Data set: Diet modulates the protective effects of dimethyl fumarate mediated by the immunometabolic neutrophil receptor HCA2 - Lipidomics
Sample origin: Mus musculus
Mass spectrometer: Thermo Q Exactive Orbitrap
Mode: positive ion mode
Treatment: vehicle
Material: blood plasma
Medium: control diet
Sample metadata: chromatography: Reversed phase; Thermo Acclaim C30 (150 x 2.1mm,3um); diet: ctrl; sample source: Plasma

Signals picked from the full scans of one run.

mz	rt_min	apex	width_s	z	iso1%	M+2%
1729.0396	8.15	3.7e5	12	-	-	-
839.5526	8.20	1.1e7	12	1	56	13
878.5738	8.20	5.8e6	12	1	45	23
816.5494	8.20	5.3e6	12	1	48	-
844.5140	8.20	4.3e6	32	1	42	-
822.5259	8.20	3.3e6	12	1	40	-
883.5305	8.20	2.9e6	12	1	69	-
861.5461	8.20	2.0e6	12	1	36	-
1648.0488	8.20	1.7e6	12	1	90	67
1476.8557	8.20	1.6e6	12	1	92	-
1626.0710	8.20	1.4e6	26	1	85	-
905.5120	8.20	1.4e6	12	-	-	-
1604.0851	8.20	1.2e6	28	1	123	-
1498.8375	8.20	9.5e5	12	-	-	-
1493.8827	8.20	7.4e5	12	1	88	-
816.5885	8.24	6.5e6	12	1	50	-
740.5588	8.24	2.7e6	15	-	-	-
719.4603	8.24	3.6e5	12	-	-	-
836.4928	8.24	2.7e5	12	-	-	-
649.5164	8.29	4.5e6	14	1	47	-
740.5217	8.29	3.8e6	14	-	-	-
1983.3466	8.29	2.3e6	17	1	148	-
865.5695	8.29	2.1e6	9	-	-	-
1550.1097	8.35	1.2e7	8	1	99	58
2440.1718	8.40	1.2e7	11	2	215	-
2429.6818	8.40	8.7e6	11	1	70	-
1576.1262	8.40	8.7e6	17	1	106	-
2430.1791	8.40	7.0e6	11	-	-	-
1985.8903	8.40	7.0e6	11	2	133	-
1583.1117	8.40	6.3e6	14	1	71	-
2417.6883	8.40	6.2e6	11	1	196	-
2388.6723	8.40	6.2e6	11	1	136	-
2014.9002	8.40	4.6e6	7	2	171	-
1974.9071	8.40	4.5e6	11	2	136	-
766.5723	8.40	3.7e6	20	-	-	-
1220.3410	8.40	3.2e6	14	-	-	-
685.5596	8.40	3.2e6	17	-	-	-
1221.8451	8.40	3.2e6	14	-	-	-
2844.4459	8.40	3.1e6	11	-	-	-
790.5747	8.40	2.5e6	23	-	-	-
